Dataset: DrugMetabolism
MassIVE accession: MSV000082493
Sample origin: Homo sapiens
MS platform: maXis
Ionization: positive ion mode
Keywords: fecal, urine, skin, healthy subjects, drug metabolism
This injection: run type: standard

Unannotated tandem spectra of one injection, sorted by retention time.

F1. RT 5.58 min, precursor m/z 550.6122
#1 (220.8548 69)
#2 (277.1450 60)
#3 (313.1780 67)
#4 (391.1405 62)
#5 (405.1317 74)
#6 (443.2607 83)
#7 (448.4454 71)
#8 (459.1303 60)
#9 (472.6977 81)
#10 (477.4212 74)
#11 (489.9235 74)
#12 (547.4030 100)
#13 (548.2995 64)
#14 (549.0706 76)

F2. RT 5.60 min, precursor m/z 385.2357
#1 (105.0348 10)
#2 (132.9382 8)
#3 (163.1083 7)
#4 (179.0568 7)
#5 (184.8911 10)
#6 (189.0162 6)
#7 (222.1379 7)
#8 (321.3124 8)
#9 (338.3405 10)
#10 (360.7919 6)
#11 (361.2480 7)
#12 (372.2935 9)
#13 (383.3162 8)
#14 (385.2391 100)

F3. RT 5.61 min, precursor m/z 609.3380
#1 (83.0505 11)
#2 (117.0901 10)
#3 (170.9683 8)
#4 (240.9058 8)
#5 (251.0340 9)
#6 (275.8942 8)
#7 (279.9969 10)
#8 (293.9054 8)
#9 (304.1499 7)
#10 (357.1980 8)
#11 (383.2007 10)
#12 (448.9403 11)
#13 (527.1254 9)
#14 (609.3409 100)

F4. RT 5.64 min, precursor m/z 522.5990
#1 (101.0715 7)
#2 (200.8639 10)
#3 (222.9758 9)
#4 (247.9387 8)
#5 (284.0705 6)
#6 (288.9178 7)
#7 (331.2968 8)
#8 (357.1465 7)
#9 (367.2714 15)
#10 (457.1422 8)
#11 (462.1895 6)
#12 (520.4540 7)
#13 (520.5494 9)
#14 (522.5994 100)

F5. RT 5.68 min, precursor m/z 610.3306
#1 (157.0206 27)
#2 (234.8304 43)
#3 (289.0118 36)
#4 (289.1391 27)
#5 (371.1778 37)
#6 (380.8023 35)
#7 (457.1967 36)
#8 (459.3204 35)
#9 (466.8714 38)
#10 (546.4857 36)
#11 (554.5110 44)
#12 (566.8802 37)
#13 (594.4435 34)
#14 (607.3552 100)

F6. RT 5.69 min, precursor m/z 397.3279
#1 (115.9699 7)
#2 (137.1269 7)
#3 (248.7838 7)
#4 (265.1281 7)
#5 (267.0961 11)
#6 (269.0309 9)
#7 (299.1493 7)
#8 (333.8269 6)
#9 (337.1670 11)
#10 (357.9943 13)
#11 (372.2111 8)
#12 (378.2059 9)
#13 (379.3198 8)
#14 (397.3294 100)

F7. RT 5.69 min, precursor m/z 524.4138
#1 (160.9608 9)
#2 (183.0676 13)
#3 (213.0162 11)
#4 (228.1236 10)
#5 (237.1095 9)
#6 (250.9710 9)
#7 (253.0669 10)
#8 (290.0635 8)
#9 (298.3326 8)
#10 (355.0317 15)
#11 (429.2838 10)
#12 (507.4152 19)
#13 (522.5950 100)
#14 (524.4108 12)

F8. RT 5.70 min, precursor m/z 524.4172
#1 (184.8868 7)
#2 (190.8988 9)
#3 (197.0425 7)
#4 (206.8945 7)
#5 (227.0665 6)
#6 (240.9729 7)
#7 (309.1273 7)
#8 (343.7958 8)
#9 (366.7702 8)
#10 (482.7574 7)
#11 (509.3951 7)
#12 (522.3578 7)
#13 (522.3987 12)
#14 (522.5991 100)

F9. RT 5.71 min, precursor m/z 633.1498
#1 (203.9356 3)
#2 (223.0613 2)
#3 (224.0583 3)
#4 (227.0600 3)
#5 (283.0419 2)
#6 (285.0082 3)
#7 (287.0102 4)
#8 (355.0689 5)
#9 (357.0665 10)
#10 (372.0946 3)
#11 (373.0813 3)
#12 (374.1035 3)
#13 (407.2026 3)
#14 (633.1476 100)

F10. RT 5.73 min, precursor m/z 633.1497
#1 (223.0711 3)
#2 (299.0765 2)
#3 (301.0622 3)
#4 (355.0688 3)
#5 (356.0671 3)
#6 (357.0617 2)
#7 (358.0637 3)
#8 (371.0965 4)
#9 (372.1031 5)
#10 (373.0969 7)
#11 (374.1045 4)
#12 (375.0916 3)
#13 (431.0853 3)
#14 (633.1513 100)

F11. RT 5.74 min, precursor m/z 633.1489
#1 (209.0036 4)
#2 (224.0662 4)
#3 (225.0596 8)
#4 (339.2839 4)
#5 (355.0729 6)
#6 (356.0758 5)
#7 (357.0776 4)
#8 (358.0562 3)
#9 (373.1040 5)
#10 (375.0812 3)
#11 (566.9970 3)
#12 (569.7465 3)
#13 (573.0167 3)
#14 (633.1501 100)

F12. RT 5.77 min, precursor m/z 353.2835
#1 (75.0238 19)
#2 (78.0087 11)
#3 (79.0085 12)
#4 (95.0136 10)
#5 (113.0765 11)
#6 (181.1525 12)
#7 (233.8526 14)
#8 (313.2922 35)
#9 (315.2895 11)
#10 (324.3294 10)
#11 (330.9955 11)
#12 (331.3016 100)
#13 (332.2972 15)
#14 (351.2434 12)

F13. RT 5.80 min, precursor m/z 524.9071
#1 (194.9948 9)
#2 (197.0610 11)
#3 (199.0688 11)
#4 (255.9387 13)
#5 (275.9917 9)
#6 (331.2910 17)
#7 (367.2653 16)
#8 (373.2931 11)
#9 (405.0336 9)
#10 (423.7673 9)
#11 (426.2144 10)
#12 (465.2924 9)
#13 (501.0224 16)
#14 (522.5947 100)

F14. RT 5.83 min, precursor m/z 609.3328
#1 (107.9646 53)
#2 (192.0343 51)
#3 (342.0154 39)
#4 (362.7517 40)
#5 (371.1657 64)
#6 (422.2569 36)
#7 (438.8383 49)
#8 (480.7024 43)
#9 (502.4706 57)
#10 (560.2953 71)
#11 (577.1989 51)
#12 (606.3828 53)
#13 (607.3234 100)
#14 (607.6107 40)

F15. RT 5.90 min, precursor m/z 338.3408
#1 (95.0848 5)
#2 (111.1149 18)
#3 (121.1001 10)
#4 (128.1075 8)
#5 (142.1219 6)
#6 (149.0900 5)
#7 (163.1536 6)
#8 (170.1527 8)
#9 (226.2178 5)
#10 (254.2708 7)
#11 (268.2628 10)
#12 (303.3057 19)
#13 (321.3121 24)
#14 (338.3450 100)

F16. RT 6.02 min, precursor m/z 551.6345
#1 (147.0039 17)
#2 (172.9142 11)
#3 (208.9109 11)
#4 (222.0979 18)
#5 (282.2862 10)
#6 (297.2899 12)
#7 (299.3443 10)
#8 (309.1193 15)
#9 (316.9631 14)
#10 (323.1675 12)
#11 (477.9709 12)
#12 (503.1793 11)
#13 (549.0435 12)
#14 (551.6340 100)

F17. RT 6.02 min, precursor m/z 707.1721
#1 (134.0367 4)
#2 (247.1688 4)
#3 (298.0908 4)
#4 (355.0740 4)
#5 (356.0743 4)
#6 (357.0750 6)
#7 (358.0672 4)
#8 (359.0254 4)
#9 (360.0282 4)
#10 (371.1014 4)
#11 (430.0941 6)
#12 (447.1172 5)
#13 (643.9866 4)
#14 (707.1697 100)

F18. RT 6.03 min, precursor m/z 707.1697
#1 (90.9753 2)
#2 (223.0621 2)
#3 (227.0409 2)
#4 (281.0475 3)
#5 (357.0714 3)
#6 (358.0642 2)
#7 (360.0283 2)
#8 (371.0983 3)
#9 (372.1016 3)
#10 (373.1000 8)
#11 (431.1041 3)
#12 (445.1250 4)
#13 (446.1183 3)
#14 (707.1688 100)

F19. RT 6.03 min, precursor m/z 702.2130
#1 (223.0627 28)
#2 (285.0065 23)
#3 (297.0880 21)
#4 (299.0617 32)
#5 (355.0675 100)
#6 (356.0748 34)
#7 (359.0333 23)
#8 (371.1033 74)
#9 (372.0927 39)
#10 (373.1007 25)
#11 (429.0948 27)
#12 (430.0864 22)
#13 (445.1224 22)
#14 (446.1237 34)

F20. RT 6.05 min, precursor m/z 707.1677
#1 (216.9225 2)
#2 (297.0826 2)
#3 (300.0636 4)
#4 (355.0642 3)
#5 (359.0359 2)
#6 (371.0986 5)
#7 (372.1080 3)
#8 (373.1026 4)
#9 (374.0926 3)
#10 (431.0788 5)
#11 (446.1223 3)
#12 (447.1174 3)
#13 (499.9770 2)
#14 (707.1685 100)

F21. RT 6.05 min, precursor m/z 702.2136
#1 (223.0652 28)
#2 (281.0509 41)
#3 (285.0118 32)
#4 (299.0693 54)
#5 (300.0642 39)
#6 (355.0709 78)
#7 (356.0731 25)
#8 (357.0676 24)
#9 (371.1069 100)
#10 (372.0998 44)
#11 (429.0885 53)
#12 (431.0871 29)
#13 (445.1210 55)
#14 (446.1228 35)

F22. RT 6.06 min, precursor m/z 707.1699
#1 (178.8764 5)
#2 (208.8872 4)
#3 (225.0594 4)
#4 (226.0618 5)
#5 (240.2252 3)
#6 (298.0825 6)
#7 (355.0691 5)
#8 (356.0650 4)
#9 (357.0672 5)
#10 (431.0867 4)
#11 (445.0980 3)
#12 (447.1192 4)
#13 (448.0994 3)
#14 (707.1665 100)

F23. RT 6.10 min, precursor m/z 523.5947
#1 (98.9187 41)
#2 (184.8894 61)
#3 (267.0892 40)
#4 (315.8792 40)
#5 (340.1624 61)
#6 (354.8470 37)
#7 (357.2723 43)
#8 (381.3029 35)
#9 (437.1913 44)
#10 (475.1755 39)
#11 (480.8456 37)
#12 (509.4146 36)
#13 (521.3830 44)
#14 (523.5985 100)

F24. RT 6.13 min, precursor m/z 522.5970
#1 (118.9705 12)
#2 (190.9018 23)
#3 (208.8988 10)
#4 (226.9523 12)
#5 (255.1326 16)
#6 (268.8506 10)
#7 (284.8141 12)
#8 (358.1568 11)
#9 (363.0135 13)
#10 (389.9787 14)
#11 (475.9862 12)
#12 (477.8978 9)
#13 (519.3863 11)
#14 (522.6019 100)

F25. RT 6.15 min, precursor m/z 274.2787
#1 (80.9469 12)
#2 (98.9199 16)
#3 (107.9651 10)
#4 (167.1172 10)
#5 (193.8930 12)
#6 (232.9840 11)
#7 (274.2765 100)

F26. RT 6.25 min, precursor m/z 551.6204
#1 (97.9540 55)
#2 (132.9866 100)
#3 (136.0488 83)
#4 (202.9798 72)
#5 (216.9270 59)
#6 (239.2428 77)
#7 (257.9325 64)
#8 (298.3453 63)
#9 (301.8793 55)
#10 (337.1577 56)
#11 (376.9634 55)
#12 (436.0978 69)
#13 (485.9521 73)
#14 (536.5198 59)

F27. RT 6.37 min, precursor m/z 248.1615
#1 (124.0865 100)
#2 (125.0887 15)
#3 (148.0877 5)
#4 (165.1113 3)
#5 (189.1105 4)
#6 (190.1237 5)
#7 (206.1515 6)
#8 (221.9179 3)

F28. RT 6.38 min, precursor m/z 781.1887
#1 (216.9229 5)
#2 (225.0578 4)
#3 (300.0622 5)
#4 (301.0516 4)
#5 (341.0168 5)
#6 (355.0757 4)
#7 (371.1104 5)
#8 (373.1026 10)
#9 (431.1129 5)
#10 (446.1310 8)
#11 (447.1090 9)
#12 (466.0117 4)
#13 (507.1114 4)
#14 (781.1880 100)

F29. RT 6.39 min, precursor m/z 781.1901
#1 (223.0588 3)
#2 (225.0609 4)
#3 (285.0117 3)
#4 (299.0612 8)
#5 (301.0568 4)
#6 (355.0676 9)
#7 (356.0682 5)
#8 (371.0988 7)
#9 (372.0814 3)
#10 (372.1102 4)
#11 (445.1165 3)
#12 (505.1046 3)
#13 (729.3990 4)
#14 (781.1868 100)

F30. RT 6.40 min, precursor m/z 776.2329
#1 (221.0821 24)
#2 (223.0660 37)
#3 (297.0797 38)
#4 (300.0640 22)
#5 (355.0683 93)
#6 (371.0991 100)
#7 (372.1006 27)
#8 (373.0998 58)
#9 (415.0402 21)
#10 (429.0884 33)
#11 (430.0888 19)
#12 (445.1172 25)
#13 (446.1216 46)
#14 (503.1063 40)

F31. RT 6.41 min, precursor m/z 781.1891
#1 (122.9346 4)
#2 (225.0482 5)
#3 (299.0598 4)
#4 (355.0787 4)
#5 (356.0618 4)
#6 (359.0599 4)
#7 (371.0976 7)
#8 (372.1075 4)
#9 (373.0898 8)
#10 (429.0887 4)
#11 (431.0952 4)
#12 (442.7048 4)
#13 (447.1176 10)
#14 (781.1893 100)

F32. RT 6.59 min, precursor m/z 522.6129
#1 (80.9467 100)
#2 (82.9448 40)
#3 (101.0341 44)
#4 (115.9633 37)
#5 (184.8958 42)
#6 (219.2096 33)
#7 (248.0581 37)
#8 (253.2133 36)
#9 (275.7883 38)
#10 (288.8740 38)
#11 (381.2925 38)
#12 (412.8823 50)
#13 (463.0252 47)
#14 (465.2052 47)

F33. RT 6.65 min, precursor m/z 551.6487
#1 (90.9753 23)
#2 (193.0123 15)
#3 (208.8802 20)
#4 (269.0038 16)
#5 (298.3487 38)
#6 (299.1084 16)
#7 (303.1085 16)
#8 (358.1534 16)
#9 (389.1793 15)
#10 (410.1727 16)
#11 (417.1587 19)
#12 (484.9584 17)
#13 (493.1365 22)
#14 (551.6411 100)

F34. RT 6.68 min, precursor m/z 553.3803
#1 (157.8933 5)
#2 (158.9624 9)
#3 (181.0834 8)
#4 (196.8587 6)
#5 (209.0780 7)
#6 (251.1721 6)
#7 (263.1233 6)
#8 (278.8076 6)
#9 (298.3435 9)
#10 (313.1482 5)
#11 (315.1827 5)
#12 (546.7990 6)
#13 (550.6313 100)
#14 (551.6335 61)

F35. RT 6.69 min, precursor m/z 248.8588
#1 (80.9484 21)
#2 (107.9638 6)
#3 (119.9812 6)
#4 (124.0852 100)
#5 (125.0917 9)
#6 (129.9883 4)
#7 (133.1001 6)
#8 (144.0075 7)
#9 (149.0867 5)
#10 (189.1152 15)
#11 (221.9202 12)
#12 (226.9780 4)
#13 (232.0544 7)
#14 (247.1658 18)

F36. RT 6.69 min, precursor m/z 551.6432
#1 (143.0283 100)
#2 (151.0731 84)
#3 (196.8667 72)
#4 (228.9231 67)
#5 (267.2646 72)
#6 (300.1329 81)
#7 (302.8009 93)
#8 (313.1815 79)
#9 (321.2466 67)
#10 (335.0079 84)
#11 (348.9099 74)
#12 (437.8264 86)
#13 (534.6353 70)
#14 (535.3017 91)

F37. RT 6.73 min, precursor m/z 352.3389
#1 (101.0775 9)
#2 (119.0878 26)
#3 (127.0906 18)
#4 (145.1082 9)
#5 (196.8619 15)
#6 (230.1389 10)
#7 (233.1123 10)
#8 (254.0011 10)
#9 (254.0379 11)
#10 (259.2447 10)
#11 (311.3102 13)
#12 (329.3217 100)
#13 (330.3253 28)
#14 (352.3424 79)

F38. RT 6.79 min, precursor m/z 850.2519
#1 (223.0659 23)
#2 (225.0546 14)
#3 (285.0067 15)
#4 (297.0829 18)
#5 (299.0610 19)
#6 (355.0674 100)
#7 (356.0709 28)
#8 (357.0682 20)
#9 (359.0329 26)
#10 (371.1004 67)
#11 (372.1003 17)
#12 (373.0935 23)
#13 (429.0897 24)
#14 (445.1207 42)

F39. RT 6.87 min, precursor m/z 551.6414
#1 (80.9470 100)
#2 (107.9701 65)
#3 (132.9890 69)
#4 (203.9689 44)
#5 (216.0880 46)
#6 (218.9142 62)
#7 (242.8545 48)
#8 (245.0083 48)
#9 (353.0670 46)
#10 (383.8001 45)
#11 (434.8130 49)
#12 (437.2021 45)
#13 (473.3430 44)
#14 (493.2833 65)

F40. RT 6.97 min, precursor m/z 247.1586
#1 (80.9481 12)
#2 (90.9763 4)
#3 (124.0873 100)
#4 (126.0676 4)
#5 (129.9406 3)
#6 (129.9851 4)
#7 (131.9404 4)
#8 (148.0851 9)
#9 (163.0001 4)
#10 (164.9557 3)
#11 (186.9874 4)
#12 (187.9922 7)
#13 (203.1813 5)
#14 (206.1427 11)

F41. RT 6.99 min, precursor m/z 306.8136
#1 (80.9463 45)
#2 (90.9763 9)
#3 (167.9941 10)
#4 (207.0028 8)
#5 (220.9629 7)
#6 (247.0565 11)
#7 (249.1831 7)
#8 (279.9174 8)
#9 (281.8965 7)
#10 (282.9577 6)
#11 (284.0687 5)
#12 (295.0334 8)
#13 (305.1599 100)

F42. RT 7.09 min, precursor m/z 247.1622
#1 (80.9443 8)
#2 (124.0865 100)
#3 (125.0910 11)
#4 (148.0811 8)
#5 (189.1112 10)
#6 (206.1350 6)
#7 (240.8656 9)
#8 (247.1649 21)

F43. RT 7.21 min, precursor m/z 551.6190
#1 (90.9758 100)
#2 (123.0310 37)
#3 (203.0233 44)
#4 (218.8485 38)
#5 (274.9835 42)
#6 (298.0179 39)
#7 (319.0103 47)
#8 (333.0431 47)
#9 (437.1793 43)
#10 (447.2062 41)
#11 (480.9842 44)
#12 (504.8533 54)
#13 (510.9775 44)
#14 (533.8926 57)

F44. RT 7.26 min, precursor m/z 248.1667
#1 (80.9487 8)
#2 (124.0273 4)
#3 (124.0855 100)
#4 (125.0907 11)
#5 (129.9881 5)
#6 (137.9678 4)
#7 (148.0859 11)
#8 (165.1158 6)
#9 (174.9072 4)
#10 (191.0358 5)
#11 (206.1376 4)
#12 (213.0039 3)

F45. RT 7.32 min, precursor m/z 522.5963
#1 (80.9483 8)
#2 (96.9195 8)
#3 (218.9012 9)
#4 (239.8328 8)
#5 (243.9436 9)
#6 (284.8224 9)
#7 (284.9304 14)
#8 (318.9946 8)
#9 (353.9137 8)
#10 (356.9111 8)
#11 (360.2477 10)
#12 (476.0146 12)
#13 (485.1959 8)
#14 (522.5983 100)

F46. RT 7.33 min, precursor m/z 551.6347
#1 (82.9438 6)
#2 (238.0310 6)
#3 (298.3474 41)
#4 (365.1738 8)
#5 (387.9017 7)
#6 (403.2179 6)
#7 (411.8957 5)
#8 (470.3587 7)
#9 (491.1485 6)
#10 (526.6180 6)
#11 (534.9503 6)
#12 (548.2704 6)
#13 (548.5987 8)
#14 (551.6305 100)

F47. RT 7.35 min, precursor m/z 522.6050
#1 (82.9431 55)
#2 (142.9012 52)
#3 (175.9602 100)
#4 (220.9397 68)
#5 (270.3150 89)
#6 (296.2571 73)
#7 (296.8651 63)
#8 (298.2809 66)
#9 (299.3485 91)
#10 (330.8521 100)
#11 (351.8985 68)
#12 (448.9842 57)
#13 (520.4930 57)
#14 (520.5775 93)

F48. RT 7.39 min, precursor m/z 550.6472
#1 (87.0434 30)
#2 (96.9220 33)
#3 (107.9657 27)
#4 (156.9849 30)
#5 (158.9619 39)
#6 (298.3484 100)
#7 (299.3498 28)
#8 (411.8601 32)
#9 (465.2494 41)
#10 (469.8483 28)
#11 (532.4531 43)
#12 (543.3777 32)
#13 (547.2470 30)
#14 (548.6201 59)

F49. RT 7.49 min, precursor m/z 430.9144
#1 (80.9450 4)
#2 (90.9749 19)
#3 (158.9627 22)
#4 (184.8874 5)
#5 (216.9167 3)
#6 (226.9515 100)
#7 (251.1205 4)
#8 (294.9280 5)
#9 (311.2944 13)
#10 (362.9394 4)
#11 (416.1616 7)
#12 (420.8517 4)
#13 (428.3248 4)
#14 (429.2975 6)

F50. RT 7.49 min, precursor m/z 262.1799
#1 (88.9944 5)
#2 (96.0812 4)
#3 (121.0649 5)
#4 (138.1013 6)
#5 (142.9381 5)
#6 (164.1053 4)
#7 (189.0943 4)
#8 (220.1753 8)
#9 (235.1790 5)
#10 (262.1827 100)

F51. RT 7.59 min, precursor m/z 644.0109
#1 (194.8696 4)
#2 (256.9210 4)
#3 (263.9078 5)
#4 (356.8452 5)
#5 (375.7959 5)
#6 (446.7128 5)
#7 (463.1352 4)
#8 (512.2187 7)
#9 (542.3096 6)
#10 (568.6914 4)
#11 (584.7253 4)
#12 (590.2492 6)
#13 (640.6426 6)
#14 (644.0146 100)
